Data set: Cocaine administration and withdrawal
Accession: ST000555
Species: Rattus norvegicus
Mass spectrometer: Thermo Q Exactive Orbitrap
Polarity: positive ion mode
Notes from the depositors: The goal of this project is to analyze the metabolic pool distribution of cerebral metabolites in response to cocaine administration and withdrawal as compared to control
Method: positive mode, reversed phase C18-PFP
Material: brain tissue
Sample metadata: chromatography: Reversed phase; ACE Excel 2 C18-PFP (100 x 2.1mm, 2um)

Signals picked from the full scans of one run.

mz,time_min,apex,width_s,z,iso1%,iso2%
510.9,2.97,3.8e4,4,-,-,-
909.9,2.97,3.8e4,3,-,-,-
708.5,2.97,3.4e4,2,-,-,-
260.0,2.97,3.3e4,3,-,-,-
262.1,2.97,3.2e4,3,-,-,-
709.7,2.97,2.7e4,2,-,-,-
477.0,2.98,7.3e4,4,-,-,-
682.8,2.98,6.2e4,4,-,-,-
243.1,2.98,3.4e4,3,-,-,-
546.5,2.98,3.4e4,2,1,37,-
632.6,2.98,3.1e4,2,-,-,-
871.2,2.98,2.7e4,3,1,56,-
216.2,2.99,8.3e4,3,-,-,-
476.5,2.99,6.0e4,3,-,-,-
280.2,2.99,5.9e4,2,-,-,-
559.5,2.99,5.0e4,3,1,46,-
162.1,2.99,4.8e4,11,-,-,-
248.2,2.99,3.7e4,2,-,-,-
881.5,2.99,3.3e4,3,-,-,-
535.3,2.99,3.2e4,4,-,-,-
597.9,2.99,3.1e4,5,-,-,-
380.1,2.99,2.8e4,10,-,-,-
660.3,2.99,2.7e4,6,-,-,-
841.2,2.99,2.7e4,3,-,-,-
281.2,2.99,2.7e4,2,-,-,-
882.2,2.99,2.4e4,3,1,67,-
839.2,2.99,2.4e4,3,-,-,-
606.8,2.99,4.5e4,3,1,59,-
609.1,2.99,3.4e4,4,-,-,-
333.2,2.99,2.6e4,4,-,-,-
611.4,2.99,2.5e4,3,-,-,-
711.4,2.99,2.3e4,4,-,-,-
793.5,3.00,7.7e4,3,-,-,-
617.9,3.00,7.1e4,3,1,38,20
590.8,3.00,5.5e4,2,-,-,-
558.1,3.00,3.2e4,3,-,-,-
648.7,3.00,3.1e4,2,-,-,-
317.2,3.00,2.8e4,3,-,-,-
254.2,3.00,2.2e4,4,-,-,-
786.2,3.01,8.3e4,3,1,47,-
346.2,3.01,8.1e4,2,-,-,-
607.2,3.01,5.0e4,3,1,54,-
601.9,3.01,2.7e4,7,-,-,-
328.0,3.01,2.5e4,4,-,-,-
748.9,3.01,2.5e4,3,-,-,-
661.1,3.01,2.5e4,5,-,-,-
784.2,3.01,2.4e4,4,-,-,-
684.6,3.01,6.0e4,3,-,-,-
793.2,3.01,5.6e4,4,-,-,-
347.2,3.01,5.6e4,2,-,-,-
273.1,3.01,4.7e4,3,-,-,-
225.2,3.01,3.1e4,4,-,-,-
229.2,3.01,2.6e4,4,-,-,-
462.3,3.01,2.5e4,7,-,-,-
349.2,3.01,2.4e4,3,-,-,-
211.2,3.02,8.3e4,6,-,-,-
274.2,3.02,3.4e4,3,-,-,-
820.5,3.02,2.2e4,3,-,-,-
743.4,3.02,2.2e4,6,-,-,-
358.2,3.03,3.6e4,2,-,-,-
810.9,3.03,3.0e4,5,-,-,-
124.2,3.03,3.0e4,11,-,-,-
332.1,3.03,2.4e4,5,-,-,-
278.2,3.04,2.9e4,5,-,-,-
548.7,3.04,2.4e4,4,-,-,-
592.5,3.04,2.3e4,5,-,-,-
512.3,3.04,2.2e4,8,1,54,-
767.3,3.04,5.3e4,3,-,-,-
811.6,3.04,4.2e4,9,-,-,-
550.3,3.04,3.8e4,3,-,-,-
959.0,3.04,3.0e4,4,-,-,-
772.6,3.04,2.8e4,3,1,48,-
326.2,3.04,2.6e4,3,-,-,-
776.5,3.04,2.5e4,3,-,-,-
332.3,3.04,2.5e4,3,-,-,-
578.3,3.04,2.5e4,4,-,-,-
845.9,3.05,5.4e4,3,-,-,-
788.4,3.05,3.5e4,4,-,-,-
775.0,3.05,2.5e4,5,-,-,-
94.8,3.05,2.5e4,4,-,-,-
783.9,3.05,2.1e4,3,-,-,-
591.7,3.06,9.5e4,5,-,-,-
264.2,3.06,2.4e4,2,-,-,-
718.6,3.06,2.3e4,4,-,-,-
578.6,3.06,4.5e4,4,-,-,-
481.3,3.06,4.4e4,2,1,27,-
459.3,3.06,3.8e4,2,1,37,-
764.6,3.06,2.6e4,2,-,-,-
609.5,3.07,3.1e4,4,-,-,-
781.3,3.07,3.1e4,3,-,-,-
735.7,3.07,2.6e4,3,1,40,-
686.1,3.07,2.2e4,4,-,-,-
860.0,3.07,2.2e4,3,-,-,-
187.0,3.08,7.1e4,36,-,-,-
172.2,3.08,5.1e4,8,-,-,-
609.2,3.08,3.1e4,2,-,-,-
780.7,3.08,3.0e4,2,-,-,-
256.1,3.08,2.8e4,5,-,-,-
585.7,3.08,2.7e4,3,-,-,-
261.1,3.08,2.2e4,4,-,-,-
